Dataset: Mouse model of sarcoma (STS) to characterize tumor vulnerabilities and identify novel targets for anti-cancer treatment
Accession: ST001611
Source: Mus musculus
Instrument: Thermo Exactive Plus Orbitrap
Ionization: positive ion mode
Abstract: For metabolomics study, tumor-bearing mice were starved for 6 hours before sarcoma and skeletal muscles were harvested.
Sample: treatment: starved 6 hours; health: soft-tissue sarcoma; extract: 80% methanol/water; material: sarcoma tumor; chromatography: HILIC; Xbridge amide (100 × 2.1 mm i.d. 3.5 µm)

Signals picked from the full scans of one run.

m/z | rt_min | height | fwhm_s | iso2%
113.071 | 3.77 | 2.3e4 | 27 | -
217.107 | 3.77 | 2.2e4 | 43 | -
92.285 | 3.79 | 3.2e5 | 8 | -
302.197 | 3.79 | 1.0e5 | 19 | -
133.061 | 3.79 | 5.7e4 | 17 | -
193.088 | 3.79 | 5.6e4 | 13 | -
78.174 | 3.79 | 4.0e4 | 6 | -
101.041 | 3.79 | 3.1e4 | 14 | -
809.539 | 3.79 | 2.1e4 | 22 | -
89.841 | 3.79 | 1.9e4 | 8 | -
739.511 | 3.79 | 1.9e4 | 31 | -
154.061 | 3.81 | 4.3e5 | 17 | -
286.104 | 3.81 | 2.5e5 | 16 | -
112.051 | 3.81 | 2.4e5 | 18 | -
192.160 | 3.81 | 1.9e5 | 19 | -
219.134 | 3.81 | 1.9e5 | 15 | -
89.730 | 3.81 | 9.7e4 | 10 | -
210.115 | 3.81 | 7.6e4 | 13 | -
351.100 | 3.81 | 4.6e4 | 72 | -
209.118 | 3.81 | 2.8e4 | 10 | -
669.334 | 3.81 | 2.8e4 | 49 | -
215.070 | 3.81 | 2.6e4 | 12 | -
437.303 | 3.81 | 2.5e4 | 46 | -
166.098 | 3.81 | 2.0e4 | 79 | -
216.196 | 3.83 | 7.5e4 | 12 | -
206.048 | 3.83 | 6.5e4 | 22 | -
540.030 | 3.83 | 5.2e4 | 26 | -
97.029 | 3.83 | 4.0e4 | 18 | -
405.524 | 3.83 | 3.9e4 | 36 | -
733.547 | 3.83 | 3.4e4 | 26 | -
238.146 | 3.83 | 2.5e4 | 10 | -
136.062 | 3.85 | 4.0e5 | 19 | -
221.163 | 3.85 | 1.2e5 | 31 | -
209.105 | 3.85 | 8.2e4 | 36 | -
112.896 | 3.85 | 7.3e4 | 30 | -
185.115 | 3.85 | 5.2e4 | 31 | -
151.062 | 3.85 | 5.2e4 | 18 | -
279.094 | 3.85 | 4.4e4 | 23 | -
146.981 | 3.85 | 2.8e4 | 23 | -
317.050 | 3.85 | 2.4e4 | 37 | -
